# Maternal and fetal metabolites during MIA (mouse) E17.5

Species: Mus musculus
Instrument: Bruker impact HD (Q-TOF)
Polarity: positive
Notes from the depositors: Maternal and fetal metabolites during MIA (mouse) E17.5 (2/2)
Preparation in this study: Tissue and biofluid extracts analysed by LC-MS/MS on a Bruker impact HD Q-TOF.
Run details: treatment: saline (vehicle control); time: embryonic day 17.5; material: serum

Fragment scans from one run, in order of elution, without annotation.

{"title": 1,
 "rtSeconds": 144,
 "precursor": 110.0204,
 "mzs": [86.007,86.970,87.005,87.080,96.010,98.014,99.014,99.943,100.016,107.030],
 "intensities": [123,108,999,123,797,128,463,138,177,148]}

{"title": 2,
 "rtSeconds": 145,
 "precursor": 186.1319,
 "mzs": [95.015,99.974,107.048,117.961,135.944,141.187,143.957,159.970,162.991,163.114,163.906,169.124,179.981,181.108,181.132,181.955,182.129,186.130],
 "intensities": [108,79,117,83,83,87,96,87,87,999,108,100,100,125,583,79,96,350]}

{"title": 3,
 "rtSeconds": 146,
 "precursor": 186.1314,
 "mzs": [89.032,97.967,113.038,118.942,143.962,143.996,145.105,146.107,147.102,159.968,163.114,163.941,168.106,169.125,179.980,181.126,181.950,186.133],
 "intensities": [80,102,109,95,77,109,547,113,98,117,999,84,124,102,87,492,95,554]}

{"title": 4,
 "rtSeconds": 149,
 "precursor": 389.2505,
 "mzs": [180.974,189.011,191.045,194.014,197.013,213.077,235.156,255.945,272.873,300.366,309.014,339.908,342.944,347.924,353.206,387.170,387.232,389.254],
 "intensities": [78,98,110,66,63,78,78,83,69,107,63,78,69,78,81,92,200,999]}

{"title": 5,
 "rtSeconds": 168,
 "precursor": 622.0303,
 "mzs": [102.059,201.998,225.063,225.934,259.280,268.199,310.008,316.989,335.149,340.927,411.975,413.976,415.972,440.877,475.951,540.003,563.088,622.032],
 "intensities": [52,51,47,42,52,47,46,51,47,44,68,44,42,46,44,197,46,999]}

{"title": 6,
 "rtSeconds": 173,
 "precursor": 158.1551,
 "mzs": [74.925,102.096,135.952,146.956,153.975,158.156],
 "intensities": [69,77,88,119,77,999]}

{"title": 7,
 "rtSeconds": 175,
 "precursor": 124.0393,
 "mzs": [123.056,124.014,124.040,124.090],
 "intensities": [575,87,999,229]}

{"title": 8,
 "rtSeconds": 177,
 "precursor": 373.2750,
 "mzs": [149.018,159.118,163.146,175.154,183.119,199.145,245.158,254.193,279.135,283.987,307.975,309.088,327.146,337.214,355.268,356.262,369.701,373.270],
 "intensities": [120,204,220,160,128,152,220,120,136,120,140,136,124,160,999,320,152,507]}

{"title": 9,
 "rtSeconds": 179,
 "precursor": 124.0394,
 "mzs": [123.015,123.057,124.039,124.059,124.088],
 "intensities": [65,165,999,138,131]}

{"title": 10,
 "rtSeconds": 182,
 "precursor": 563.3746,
 "mzs": [154.039,156.002,258.852,273.023,298.934,337.098,341.027,369.094,377.002,390.894,418.952,431.374,510.840,518.937,519.006,520.001,524.032,563.378],
 "intensities": [48,35,31,40,41,31,39,57,44,36,33,41,49,60,36,37,37,999]}

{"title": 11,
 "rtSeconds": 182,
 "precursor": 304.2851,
 "mzs": [113.057,122.083,133.096,150.133,157.005,163.141,166.168,190.974,206.968,216.997,218.004,228.962,237.989,243.980,257.058,280.042,302.272,304.288],
 "intensities": [68,281,68,106,74,106,68,100,65,83,89,68,124,98,80,74,98,999]}

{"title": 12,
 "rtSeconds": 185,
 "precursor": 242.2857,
 "mzs": [95.087,127.074,173.961,180.078,206.992,223.150,226.179,242.288],
 "intensities": [98,106,140,81,132,102,106,999]}

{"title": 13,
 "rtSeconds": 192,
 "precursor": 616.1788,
 "mzs": [318.386,322.684,437.186,457.283,478.546,496.158,497.146,498.151,499.159,542.139,555.170,556.172,557.164,558.169,559.169,572.154,614.170,616.176],
 "intensities": [16,16,16,16,19,19,56,281,67,16,36,30,359,162,16,16,41,999]}

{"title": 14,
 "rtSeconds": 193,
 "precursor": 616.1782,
 "mzs": [258.964,429.052,467.792,482.130,485.146,486.150,496.159,497.150,498.152,499.160,539.188,542.145,555.170,556.183,557.163,558.167,614.179,616.177],
 "intensities": [12,9,9,10,10,11,12,30,102,36,11,13,24,16,221,74,45,999]}

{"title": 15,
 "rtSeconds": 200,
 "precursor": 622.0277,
 "mzs": [182.970,245.939,274.931,291.948,305.889,351.963,377.896,392.170,413.973,439.229,451.970,475.993,540.010,541.004,568.557,578.020,619.403,622.027],
 "intensities": [49,108,59,52,64,49,59,50,57,57,54,54,85,49,50,73,83,999]}

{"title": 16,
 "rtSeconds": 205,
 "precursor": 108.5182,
 "mzs": [86.932,87.003,90.905,95.012,96.010,97.968],
 "intensities": [338,999,307,492,907,277]}

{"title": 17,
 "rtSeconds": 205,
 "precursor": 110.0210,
 "mzs": [78.004,87.005,95.028,95.980,96.009,97.007,98.015,99.014,99.881,100.014,106.017],
 "intensities": [372,999,440,406,931,559,372,847,254,356,847]}

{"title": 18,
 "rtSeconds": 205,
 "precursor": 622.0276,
 "mzs": [121.100,184.073,211.017,261.950,294.249,332.871,390.945,438.202,481.066,482.556,506.103,540.005,541.001,551.637,578.961,581.052,589.453,622.030],
 "intensities": [59,61,55,50,50,53,55,52,70,59,63,88,53,85,53,64,52,999]}

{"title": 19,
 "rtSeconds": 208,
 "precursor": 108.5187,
 "mzs": [77.998,87.010,96.008,96.517,97.519,98.512],
 "intensities": [112,122,66,95,125,999]}

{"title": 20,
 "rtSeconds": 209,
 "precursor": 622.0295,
 "mzs": [104.107,149.946,164.958,169.980,196.035,245.939,248.971,263.921,289.124,302.962,348.842,372.855,413.972,455.984,485.109,540.010,560.184,622.031],
 "intensities": [69,64,67,64,81,126,67,74,84,67,96,69,99,81,67,165,76,999]}

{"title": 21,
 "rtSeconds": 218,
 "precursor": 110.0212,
 "mzs": [82.943,87.004,88.005,96.009,96.997,98.016,99.012,100.124,110.019],
 "intensities": [117,999,149,329,54,261,329,90,261]}

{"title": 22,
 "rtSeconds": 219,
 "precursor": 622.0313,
 "mzs": [99.042,212.956,244.932,245.938,251.943,278.895,285.956,340.920,356.115,361.219,361.274,436.709,444.921,463.499,477.097,481.489,581.979,622.033],
 "intensities": [62,58,50,72,60,62,53,51,67,53,142,50,53,57,57,55,57,999]}

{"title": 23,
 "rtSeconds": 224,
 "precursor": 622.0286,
 "mzs": [155.009,164.959,182.976,187.949,204.974,250.907,274.937,299.845,361.277,393.966,440.949,539.962,540.007,571.969,574.298,599.522,618.211,622.032],
 "intensities": [40,38,45,40,43,78,40,42,115,68,43,52,93,40,52,53,55,999]}

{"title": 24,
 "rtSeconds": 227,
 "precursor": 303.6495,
 "mzs": [85.104,106.086,112.993,125.000,162.953,173.049,184.074,187.028,192.988,198.968,216.981,234.088,240.099,246.988,277.109,284.295,285.267,291.128],
 "intensities": [187,368,187,298,222,173,999,208,201,354,250,236,680,201,187,423,257,194]}

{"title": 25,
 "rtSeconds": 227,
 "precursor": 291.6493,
 "mzs": [81.071,125.001,130.032,136.104,138.967,172.956,180.962,183.033,190.960,201.002,221.063,226.020,234.252,237.080,239.123,240.100,241.983,250.944],
 "intensities": [460,342,500,289,355,250,302,381,302,368,368,250,355,355,447,999,263,565]}

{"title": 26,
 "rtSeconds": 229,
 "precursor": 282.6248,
 "mzs": [136.934,152.012,153.022,154.942,172.955,180.893,210.968,214.059,228.977,230.010,230.054,231.051,242.008,242.839,244.950,246.972,252.097,267.086],
 "intensities": [243,216,216,396,999,234,576,243,252,252,234,234,288,261,306,225,261,261]}

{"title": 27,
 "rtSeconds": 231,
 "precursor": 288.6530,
 "mzs": [94.059,95.085,104.108,106.120,126.011,138.987,142.982,163.015,165.035,166.019,184.073,237.994,240.102,240.958,256.008,263.246,274.016,287.130],
 "intensities": [268,307,755,299,322,291,322,275,260,252,999,268,787,433,417,315,661,440]}

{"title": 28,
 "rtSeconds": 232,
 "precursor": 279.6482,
 "mzs": [95.084,104.107,112.991,118.920,131.003,136.933,154.941,162.945,167.043,178.053,184.074,190.965,198.970,210.973,228.983,240.096,241.110,244.028],
 "intensities": [174,606,380,206,260,193,568,279,235,178,999,257,447,257,409,415,206,212]}

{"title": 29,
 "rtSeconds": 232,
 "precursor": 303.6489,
 "mzs": [86.101,104.107,117.072,125.003,134.137,136.932,139.030,158.044,162.948,172.953,181.021,184.074,186.086,198.970,210.966,227.070,240.103,267.135],
 "intensities": [215,999,144,268,126,147,176,160,194,105,142,799,107,351,131,207,490,118]}

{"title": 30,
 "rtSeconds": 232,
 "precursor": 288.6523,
 "mzs": [93.073,104.109,109.104,125.001,135.115,136.943,169.050,184.076,198.947,214.939,230.092,240.102,245.170,256.001,258.031,271.133,274.013,287.142],
 "intensities": [223,145,154,241,132,154,204,572,127,309,127,999,200,345,213,127,232,209]}

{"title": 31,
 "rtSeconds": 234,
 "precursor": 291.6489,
 "mzs": [104.106,105.070,112.988,118.924,125.004,161.135,167.022,169.041,172.950,180.958,184.069,198.972,216.981,240.041,241.101,246.976,257.995,272.034],
 "intensities": [471,279,279,375,490,269,269,346,317,327,596,442,999,307,317,432,336,298]}

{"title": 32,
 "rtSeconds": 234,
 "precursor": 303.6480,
 "mzs": [86.095,104.109,113.050,120.935,131.872,145.104,171.020,184.074,185.006,194.952,195.019,198.967,232.925,245.913,264.068,269.118,274.119,302.073],
 "intensities": [347,999,326,275,347,336,275,560,275,265,326,449,296,306,418,285,357,326]}

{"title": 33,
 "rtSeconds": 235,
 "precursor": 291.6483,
 "mzs": [95.084,104.108,125.001,147.080,150.038,152.102,172.956,182.031,184.077,198.966,203.970,209.982,214.995,225.983,266.009,266.965,267.239,281.089],
 "intensities": [539,793,460,460,507,396,476,380,999,428,380,476,507,444,571,412,412,396]}

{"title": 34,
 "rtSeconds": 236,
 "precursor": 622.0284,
 "mzs": [243.942,245.938,254.054,270.929,304.947,308.936,366.378,395.962,475.990,477.988,478.458,512.412,520.841,546.932,558.012,578.450,619.351,622.030],
 "intensities": [75,106,91,70,78,75,78,78,86,116,73,88,75,78,113,70,148,999]}

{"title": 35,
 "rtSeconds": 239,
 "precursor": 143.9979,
 "mzs": [83.030,84.960,97.104,98.065,98.999,102.968,104.008,115.965,117.979,122.020,125.983,132.981,135.969,138.991,140.029,143.996],
 "intensities": [170,999,126,58,141,87,144,115,90,602,252,69,79,87,173,368]}

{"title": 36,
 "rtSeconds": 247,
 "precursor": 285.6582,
 "mzs": [104.105,136.933,149.013,154.941,159.041,178.044,184.078,205.122,208.016,216.976,221.969,226.015,228.976,254.994,259.908,268.146,276.959,277.158],
 "intensities": [737,383,305,255,213,220,999,213,205,283,248,319,411,439,283,369,213,666]}

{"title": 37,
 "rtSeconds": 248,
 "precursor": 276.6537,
 "mzs": [86.098,112.975,112.987,118.923,121.100,131.008,154.986,184.079,188.073,214.938,228.975,235.955,236.149,237.993,250.042,256.006,257.025,268.867],
 "intensities": [619,714,619,880,809,642,809,547,714,523,999,690,761,571,880,571,523,785]}

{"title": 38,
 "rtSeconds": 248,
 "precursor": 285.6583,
 "mzs": [97.099,104.110,118.919,136.938,154.944,180.960,181.969,184.075,228.982,246.994,254.988,258.045,267.135,268.152,274.020,276.856,276.884,277.159],
 "intensities": [264,999,302,481,396,886,273,839,801,452,377,434,283,462,330,452,320,744]}

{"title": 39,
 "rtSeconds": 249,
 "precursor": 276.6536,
 "mzs": [86.096,104.106,131.001,147.976,165.029,180.909,184.075,190.966,198.938,200.877,210.967,216.955,219.176,240.098,240.970,255.999,268.147,271.014],
 "intensities": [560,560,609,609,658,536,999,609,731,707,585,560,682,585,999,975,634,609]}

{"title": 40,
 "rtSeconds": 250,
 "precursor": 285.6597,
 "mzs": [86.098,104.110,112.991,162.853,166.062,167.045,178.055,182.954,183.979,184.073,198.965,209.014,210.970,242.960,244.030,252.958,268.153,277.151],
 "intensities": [241,474,267,284,276,525,241,293,293,603,672,301,241,258,310,233,405,999]}

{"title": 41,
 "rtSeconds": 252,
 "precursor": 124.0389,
 "mzs": [80.050,84.959,96.006,124.037],
 "intensities": [100,459,158,999]}

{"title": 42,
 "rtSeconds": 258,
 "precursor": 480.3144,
 "mzs": [78.048,147.915,199.138,260.873,270.894,308.838,310.037,339.283,339.314,340.300,425.991,436.859,454.758,462.291,462.322,469.095,478.174,480.312],
 "intensities": [131,131,150,145,188,145,155,478,174,174,150,150,145,141,202,136,160,999]}

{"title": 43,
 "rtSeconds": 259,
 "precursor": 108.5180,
 "mzs": [86.007,87.005,96.013,97.009,98.012,101.029],
 "intensities": [999,739,402,246,350,298]}

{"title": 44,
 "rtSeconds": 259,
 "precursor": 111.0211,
 "mzs": [77.999,79.020,86.960,87.006,88.004,89.002,90.041,90.947,96.009,97.011,99.013,100.033,102.958,106.014,108.963,109.028],
 "intensities": [188,339,170,999,515,133,194,133,394,666,605,236,121,569,164,157]}

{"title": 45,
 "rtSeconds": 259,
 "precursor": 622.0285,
 "mzs": [262.914,276.938,285.949,291.958,303.349,331.961,373.966,427.851,435.958,436.387,539.991,568.973,571.132,573.364,584.306,619.364,620.292,622.032],
 "intensities": [73,81,115,76,71,73,118,136,89,97,81,81,76,86,84,267,81,999]}

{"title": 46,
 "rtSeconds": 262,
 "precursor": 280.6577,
 "mzs": [86.098,97.046,104.106,131.005,136.931,149.012,152.039,154.934,167.032,168.974,184.045,184.072,216.982,240.098,241.110,251.019,270.981,273.161],
 "intensities": [474,626,863,593,745,525,440,457,745,474,559,999,982,711,525,457,474,474]}

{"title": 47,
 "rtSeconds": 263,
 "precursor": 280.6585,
 "mzs": [97.991,112.990,113.095,116.995,118.923,125.130,149.014,158.041,184.051,184.076,200.966,211.069,217.941,223.078,228.983,234.971,265.246,272.149],
 "intensities": [510,468,531,468,468,425,510,680,468,999,510,510,808,638,446,553,446,595]}

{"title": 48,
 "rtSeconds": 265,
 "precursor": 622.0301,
 "mzs": [224.998,232.932,240.014,264.062,276.030,289.947,346.386,373.976,455.965,457.005,470.795,488.405,540.012,558.020,573.360,607.653,619.369,622.024],
 "intensities": [56,60,49,49,56,53,55,86,51,53,51,51,63,76,62,62,120,999]}

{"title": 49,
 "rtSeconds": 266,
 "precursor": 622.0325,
 "mzs": [104.100,146.974,273.025,279.340,283.085,287.947,305.968,305.999,342.777,355.981,360.680,448.975,455.984,461.911,561.100,572.214,579.968,622.027],
 "intensities": [119,62,56,50,60,48,64,77,52,46,56,54,72,56,48,56,101,999]}

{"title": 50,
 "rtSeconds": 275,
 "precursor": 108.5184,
 "mzs": [87.997,97.515,98.512,100.304,107.010],
 "intensities": [86,77,999,92,104]}

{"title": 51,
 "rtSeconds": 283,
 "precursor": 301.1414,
 "mzs": [85.099,102.057,107.078,164.047,207.173,214.908,222.982,233.095,251.161,256.007,258.037,258.157,266.983,279.014,282.244,299.198,299.324,301.145],
 "intensities": [53,74,72,65,33,49,53,84,95,70,35,88,49,35,102,46,79,999]}

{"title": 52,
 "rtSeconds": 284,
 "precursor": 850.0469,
 "mzs": [135.007,175.993,206.137,245.155,432.939,445.966,463.030,481.283,511.004,586.700,590.759,644.048,658.269,699.686,762.349,808.003,815.349,850.044],
 "intensities": [207,141,141,141,146,156,222,166,192,131,141,136,141,136,131,999,136,651]}

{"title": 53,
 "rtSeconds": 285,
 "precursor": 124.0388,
 "mzs": [123.053,124.037,124.058,124.084,124.163],
 "intensities": [406,999,100,196,55]}

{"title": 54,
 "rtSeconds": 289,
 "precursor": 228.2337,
 "mzs": [80.950,88.074,118.920,147.073,149.065,168.986,177.969,181.953,184.021,188.801,195.113,197.004,204.165,204.921,205.993,207.023,212.959,228.234],
 "intensities": [39,58,52,65,67,37,39,43,112,37,43,47,82,56,50,37,60,999]}

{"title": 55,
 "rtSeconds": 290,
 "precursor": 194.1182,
 "mzs": [83.932,108.055,133.099,133.930,134.957,135.047,136.137,149.017,162.007,173.120,184.019,188.966,194.120],
 "intensities": [67,81,60,60,81,179,49,88,70,91,84,98,999]}

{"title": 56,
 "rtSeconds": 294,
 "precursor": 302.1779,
 "mzs": [125.002,136.929,179.151,184.075,188.891,198.968,204.946,213.028,216.984,228.243,239.914,240.103,265.125,283.232,291.164,299.675,300.181,300.228],
 "intensities": [212,135,140,678,181,140,181,140,145,202,176,999,150,212,331,611,140,342]}

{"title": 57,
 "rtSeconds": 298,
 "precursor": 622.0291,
 "mzs": [104.109,184.075,245.938,289.945,364.020,431.158,443.128,477.987,481.197,489.739,548.518,557.584,558.020,558.184,611.227,620.337,620.379,622.031],
 "intensities": [92,332,80,67,105,87,75,107,162,75,112,70,100,75,77,105,247,999]}

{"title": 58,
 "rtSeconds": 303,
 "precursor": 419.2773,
 "mzs": [82.946,116.961,118.858,142.062,151.982,184.066,199.920,276.326,312.970,325.131,334.932,348.757,367.202,368.203,372.864,411.208,417.233,419.277],
 "intensities": [57,93,47,71,75,81,67,47,55,75,49,47,77,69,57,47,67,999]}

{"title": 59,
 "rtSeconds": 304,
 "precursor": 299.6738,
 "mzs": [86.089,154.945,173.128,176.971,178.049,180.962,216.991,228.981,230.954,244.943,247.956,250.936,258.043,282.226,291.127,291.171,298.161,299.675],
 "intensities": [197,321,182,182,219,365,387,204,175,175,182,219,190,233,241,999,262,576]}

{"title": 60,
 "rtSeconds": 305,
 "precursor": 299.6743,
 "mzs": [104.111,105.109,130.995,135.920,158.039,167.044,184.075,210.969,228.985,247.228,272.835,275.252,282.171,290.891,291.169,296.068,296.231,299.678],
 "intensities": [199,185,77,82,150,77,298,122,150,79,99,85,179,131,383,94,91,999]}

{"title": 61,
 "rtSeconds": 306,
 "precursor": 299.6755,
 "mzs": [104.110,125.002,154.947,166.882,167.049,167.953,171.938,184.075,198.966,216.977,228.983,240.098,270.144,282.166,282.852,290.774,291.171,299.675],
 "intensities": [143,198,148,274,165,214,154,423,252,181,269,148,165,230,192,148,999,867]}

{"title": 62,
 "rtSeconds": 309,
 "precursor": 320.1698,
 "mzs": [104.108,136.931,138.846,167.048,176.974,196.179,233.093,269.009,270.014,274.031,280.026,283.144,291.170,296.060,299.672,309.166,310.160,311.159],
 "intensities": [432,313,237,203,203,313,271,203,212,203,279,212,804,483,999,483,313,339]}

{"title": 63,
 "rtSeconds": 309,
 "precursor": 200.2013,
 "mzs": [95.084,114.973,115.960,134.973,137.134,141.943,153.976,154.156,182.177,200.204],
 "intensities": [83,70,116,56,100,110,80,66,123,999]}

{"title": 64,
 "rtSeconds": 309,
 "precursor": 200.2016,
 "mzs": [83.087,107.048,114.970,154.047,158.007,158.963,177.988,184.075,184.097,200.201],
 "intensities": [95,111,79,95,67,87,103,79,103,999]}

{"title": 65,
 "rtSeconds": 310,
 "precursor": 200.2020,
 "mzs": [83.021,83.082,84.085,96.087,98.094,117.959,135.944,159.942,168.127,168.190,175.961,177.957,200.203],
 "intensities": [85,73,108,100,127,220,89,81,147,46,108,69,999]}

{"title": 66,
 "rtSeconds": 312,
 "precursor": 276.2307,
 "mzs": [95.085,135.005,201.985,216.941,218.978,227.018,230.932,231.931,236.905,243.211,253.942,258.084,261.220,269.946,274.273,276.233],
 "intensities": [127,107,103,91,79,127,79,75,55,115,127,91,71,75,174,999]}

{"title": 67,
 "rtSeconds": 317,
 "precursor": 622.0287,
 "mzs": [80.952,208.973,229.944,259.011,270.311,288.890,362.885,370.341,374.890,393.953,440.846,476.018,532.053,576.998,588.394,603.037,620.368,622.026],
 "intensities": [96,72,75,84,81,78,84,98,78,104,75,98,96,84,75,78,78,999]}

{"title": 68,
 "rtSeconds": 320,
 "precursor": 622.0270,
 "mzs": [104.107,184.072,205.946,232.901,246.920,268.902,271.922,298.887,311.046,351.008,370.897,398.952,455.991,460.048,540.006,550.343,619.364,622.023],
 "intensities": [49,118,65,51,85,63,49,61,69,55,69,51,75,55,98,61,67,999]}

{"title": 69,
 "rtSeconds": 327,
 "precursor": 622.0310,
 "mzs": [149.012,266.970,269.939,274.939,287.948,298.022,327.873,426.859,452.987,465.557,470.858,479.826,514.024,537.979,558.976,589.938,620.364,622.033],
 "intensities": [96,127,137,96,89,130,113,116,137,110,99,110,103,123,96,96,110,999]}

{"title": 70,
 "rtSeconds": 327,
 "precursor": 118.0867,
 "mzs": [94.944,118.087],
 "intensities": [25,999]}

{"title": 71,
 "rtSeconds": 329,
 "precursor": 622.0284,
 "mzs": [145.052,147.000,292.855,292.962,358.810,375.983,381.771,387.145,413.962,422.903,509.950,540.012,551.699,558.012,562.256,574.459,604.224,622.030],
 "intensities": [93,69,83,91,72,93,72,77,69,96,72,107,75,72,77,88,75,999]}

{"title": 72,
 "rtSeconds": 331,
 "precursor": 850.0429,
 "mzs": [168.056,215.909,230.119,262.885,305.917,368.105,389.133,498.958,509.881,563.008,675.985,696.360,771.672,773.332,783.820,807.852,808.003,809.012],
 "intensities": [120,101,112,101,120,132,132,105,105,139,236,163,112,155,163,112,999,151]}

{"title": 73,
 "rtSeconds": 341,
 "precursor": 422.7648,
 "mzs": [124.996,165.005,172.089,201.886,216.975,241.028,263.088,341.220,359.219,367.201,368.200,370.181,399.213,401.726,408.845,420.088,420.228,422.762],
 "intensities": [107,120,120,107,124,145,116,111,136,999,227,103,103,140,103,111,120,429]}

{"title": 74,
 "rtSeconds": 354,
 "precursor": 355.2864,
 "mzs": [114.919,121.102,133.089,133.961,143.044,147.115,148.002,149.132,159.007,245.224,263.237,264.234,289.908,295.259,296.108,319.365,331.304,343.082],
 "intensities": [517,553,481,481,464,517,464,785,731,999,963,606,571,535,749,553,767,874]}
